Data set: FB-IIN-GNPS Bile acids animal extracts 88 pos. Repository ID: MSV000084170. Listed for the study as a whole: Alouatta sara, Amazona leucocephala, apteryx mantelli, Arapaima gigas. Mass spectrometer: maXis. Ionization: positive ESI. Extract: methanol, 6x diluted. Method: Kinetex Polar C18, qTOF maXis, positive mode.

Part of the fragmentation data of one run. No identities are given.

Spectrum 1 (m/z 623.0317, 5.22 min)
Major [above 10% of base peak] | 331.954	393.970	413.976	415.974	455.986	475.993	477.990	540.005	541.009	558.016	623.031
Minor [below 10%] | 269.936	287.947	289.944	291.940	329.959	333.949	351.959	353.956	373.964	395.967	457.985	478.987	559.018

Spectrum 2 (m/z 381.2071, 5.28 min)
Major [above 10% of base peak] | 333.240	334.244	381.206
Minor [below 10%] | 128.138	135.119	136.085	146.027	147.113	172.134	181.133	186.152	189.093	195.118	199.146	209.113	253.188	255.210	263.105	291.209	292.921	331.220	335.241	362.277	363.197	379.251

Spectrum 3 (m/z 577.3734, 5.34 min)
Major [above 10% of base peak] | 104.104	137.131	149.130	157.101	163.150	165.129	175.145	184.075	187.148	199.019	200.029	205.157	241.196	255.209	269.222	271.199	283.243	365.321	366.327	383.332	384.334	399.293	520.336	544.272	562.284	575.326
Minor [below 10%] | 147.115	225.165

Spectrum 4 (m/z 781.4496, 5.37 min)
Major [above 10% of base peak] | 367.244	437.193	438.198
Minor [below 10%] | 368.248	439.200

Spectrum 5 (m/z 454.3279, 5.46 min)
Major [above 10% of base peak] | 104.107	125.002	184.072	185.078	454.324
Minor [below 10%] | 125.065	126.003	179.143	251.176	258.849	266.029	266.129	268.122	281.261	339.250	354.339	381.229	423.158

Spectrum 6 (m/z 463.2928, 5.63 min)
Major [above 10% of base peak] | 153.040	154.030	184.071
Minor [below 10%] | 97.105	110.034	126.023	135.081	135.115	145.098	149.136	152.079	159.118	169.119	189.162	203.185	235.136	243.140	247.109	253.199	258.047	261.229	271.209	287.077	318.285	376.242	409.270	426.144

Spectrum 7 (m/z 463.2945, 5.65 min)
Major [above 10% of base peak] | 121.104	153.040	154.029
Minor [below 10%] | 100.090	126.026	131.081	136.012	147.119	151.153	157.092	159.116	161.032	177.131	184.075	201.170	215.160	225.176	258.113	261.217	277.195	279.234	284.166	301.159	307.167	356.354	358.151	431.271	461.356

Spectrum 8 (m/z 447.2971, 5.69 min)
Major [above 10% of base peak] | 137.046	415.270	447.299
Minor [below 10%] | 98.982	105.071	109.063	113.100	135.111	138.048	166.034	177.072	184.071	191.150	215.954	272.165	320.233	387.250	416.272

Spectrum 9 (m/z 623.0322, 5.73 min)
Major [above 10% of base peak] | 331.955	393.972	413.978	415.972	455.987	475.993	477.989	540.007	541.007	558.017	623.032
Minor [below 10%] | 269.936	287.948	289.945	290.926	291.937	349.963	351.960	353.957	395.967	457.982	478.986	559.019

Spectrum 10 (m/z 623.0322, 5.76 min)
Major [above 10% of base peak] | 331.953	393.970	413.977	415.973	455.988	475.995	477.990	540.006	541.008	558.017	623.032
Minor [below 10%] | 289.942	290.928	333.948	351.960	395.966	457.984	559.021

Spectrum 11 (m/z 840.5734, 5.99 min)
Major [above 10% of base peak] | 104.108	485.264	486.266	544.337	545.341
Minor [below 10%] | 105.113	146.981	184.074	339.288	487.268	546.344

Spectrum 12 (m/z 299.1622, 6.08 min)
Major [above 10% of base peak] | 138.997	145.094	154.136	158.187	186.221	283.114	299.160

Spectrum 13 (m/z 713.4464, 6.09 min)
Major [above 10% of base peak] | 713.442
Minor [below 10%] | 104.109	107.085	184.074	234.191	261.093	321.239	351.251	356.259	361.249	433.048	471.286	633.325	665.228

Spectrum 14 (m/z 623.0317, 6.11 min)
Major [above 10% of base peak] | 331.954	393.971	413.976	415.974	455.986	475.995	477.990	540.006	541.008	558.017	623.032
Minor [below 10%] | 289.943	351.961	353.955	457.983	478.987

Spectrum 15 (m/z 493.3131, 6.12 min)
Major [above 10% of base peak] | 184.073	493.313
Minor [below 10%] | 104.110	125.001	142.059	155.065	171.062	199.092	215.087	218.086	230.111	243.116	259.114	313.274	381.187	419.266	462.240

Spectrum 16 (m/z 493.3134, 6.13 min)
Major [above 10% of base peak] | 184.073	493.314
Minor [below 10%] | 104.111	127.038	135.084	141.932	171.060	182.077	200.112	265.207	269.150	319.147	329.246	381.189	475.223	491.397

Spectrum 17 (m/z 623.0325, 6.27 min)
Major [above 10% of base peak] | 331.954	351.960	393.971	413.977	415.972	455.988	475.993	477.990	540.006	541.008	558.015	623.031
Minor [below 10%] | 184.072	269.937	289.943	309.951	333.949	353.958	391.975	395.970	457.980	478.988	559.018

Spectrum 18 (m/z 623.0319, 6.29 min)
Major [above 10% of base peak] | 393.970	413.975	415.974	455.987	475.994	477.989	540.005	541.011	558.016	623.032
Minor [below 10%] | 184.074	269.937	287.946	289.944	291.937	331.953	333.951	351.960	353.953	395.967	457.982	478.988

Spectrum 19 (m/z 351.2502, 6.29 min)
Major [above 10% of base peak] | 349.238	351.249
Minor [below 10%] | 125.001	320.306

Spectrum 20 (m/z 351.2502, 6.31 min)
Major [above 10% of base peak] | 349.233	351.250
Minor [below 10%] | 125.001	131.092	149.022	199.037	204.143	288.195	349.173

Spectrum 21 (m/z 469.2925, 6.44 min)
Major [above 10% of base peak] | 184.072	185.079	451.288	469.291
Minor [below 10%] | 95.089	123.078	125.000	137.076	148.053	153.040	179.064	232.099	283.052	292.124	294.311	417.247	428.214	429.312	445.244	467.292

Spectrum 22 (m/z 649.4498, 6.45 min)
Major [above 10% of base peak] | 184.073	649.447
Minor [below 10%] | 133.088	179.106	185.075	351.256	352.252	647.364	647.459

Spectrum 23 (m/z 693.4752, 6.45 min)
Major [above 10% of base peak] | 184.073	693.476
Minor [below 10%] | 185.075	186.077

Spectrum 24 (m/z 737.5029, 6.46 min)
Major [above 10% of base peak] | 184.075	737.499
Minor [below 10%] | 168.996	204.077	211.012	319.233	347.227	604.827	622.323

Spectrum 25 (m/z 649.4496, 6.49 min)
Major [above 10% of base peak] | 184.074	649.451
Minor [below 10%] | 124.999	177.169	185.079	186.075	237.145	342.254	399.194	405.239	454.227

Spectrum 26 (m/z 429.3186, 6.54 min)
Major [above 10% of base peak] | 184.075	311.294	324.326	429.317
Minor [below 10%] | 147.113	158.035	261.136	313.298	325.333	371.189	427.277

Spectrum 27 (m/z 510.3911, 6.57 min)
Major [above 10% of base peak] | 104.109	125.001	184.072	510.394
Minor [below 10%] | 105.112	124.109	137.055	143.010	143.103	155.008	159.074	166.060	185.068	203.127	235.107	251.186	256.260	299.079	399.244	462.288	486.364	500.336	507.321

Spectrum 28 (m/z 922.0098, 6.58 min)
Major [above 10% of base peak] | 184.072	922.011
Minor [below 10%] | 109.020	196.101	281.141	312.067	473.305	549.315	789.994	790.988

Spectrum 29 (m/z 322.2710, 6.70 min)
Major [above 10% of base peak] | 165.091	193.123	207.173
Minor [below 10%] | 95.085	139.073	145.102	166.094	177.132	179.108	183.119	205.160	221.159	234.895	262.215	263.201	291.191

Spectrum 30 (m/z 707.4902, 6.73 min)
Major [above 10% of base peak] | 707.492
Minor [below 10%] | 133.087	134.087	184.073	185.076	464.287	465.287
